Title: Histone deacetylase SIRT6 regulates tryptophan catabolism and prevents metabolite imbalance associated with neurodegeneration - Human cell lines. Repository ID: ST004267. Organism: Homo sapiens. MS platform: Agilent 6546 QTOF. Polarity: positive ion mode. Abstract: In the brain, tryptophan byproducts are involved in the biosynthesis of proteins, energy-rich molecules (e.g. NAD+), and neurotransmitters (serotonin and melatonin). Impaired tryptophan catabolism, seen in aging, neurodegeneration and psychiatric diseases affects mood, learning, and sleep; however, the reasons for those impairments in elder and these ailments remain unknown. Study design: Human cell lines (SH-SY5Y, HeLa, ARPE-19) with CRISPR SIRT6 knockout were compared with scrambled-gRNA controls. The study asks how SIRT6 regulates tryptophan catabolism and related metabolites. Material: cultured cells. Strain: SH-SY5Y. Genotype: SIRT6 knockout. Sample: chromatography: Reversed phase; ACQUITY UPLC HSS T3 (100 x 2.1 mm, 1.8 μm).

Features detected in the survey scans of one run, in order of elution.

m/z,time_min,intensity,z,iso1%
552.468,16.98,2.0e4,1,27
561.375,17.00,4.0e4,1,34
325.271,17.03,7.5e4,1,20
517.349,17.03,4.4e4,1,34
429.297,17.03,3.3e4,1,29
473.323,17.03,3.2e4,1,29
385.271,17.03,2.2e4,-,-
364.341,17.05,7.6e4,1,25
464.430,17.05,2.7e4,1,34
765.527,17.05,2.3e4,-,-
551.463,17.07,5.6e4,-,-
186.221,17.07,4.9e4,-,-
680.479,17.09,3.6e4,1,49
171.185,17.11,6.9e4,1,13
764.573,17.11,6.2e4,-,-
700.556,17.13,3.1e4,1,43
693.454,17.13,2.0e4,-,-
130.159,17.15,1.2e5,-,-
763.516,17.15,1.1e5,1,60
397.328,17.15,2.9e4,1,27
656.529,17.17,7.7e4,1,38
420.404,17.17,7.7e4,1,25
304.299,17.17,4.1e4,1,24
143.154,17.17,2.6e4,-,-
765.576,17.19,3.3e4,-,-
516.425,17.23,2.4e4,1,38
510.435,17.26,1.4e5,1,31
554.461,17.26,8.7e4,1,33
574.539,17.26,7.7e4,1,39
598.487,17.26,5.2e4,1,35
348.346,17.26,4.7e4,1,27
113.071,17.26,2.3e4,-,-
792.603,17.26,1.8e4,1,60
964.851,17.28,1.3e5,1,65
932.789,17.28,1.3e5,1,61
59.060,17.28,9.7e4,-,-
906.773,17.28,8.6e4,1,60
934.802,17.28,8.3e4,1,54
892.793,17.28,5.5e4,1,60
960.819,17.28,5.4e4,1,66
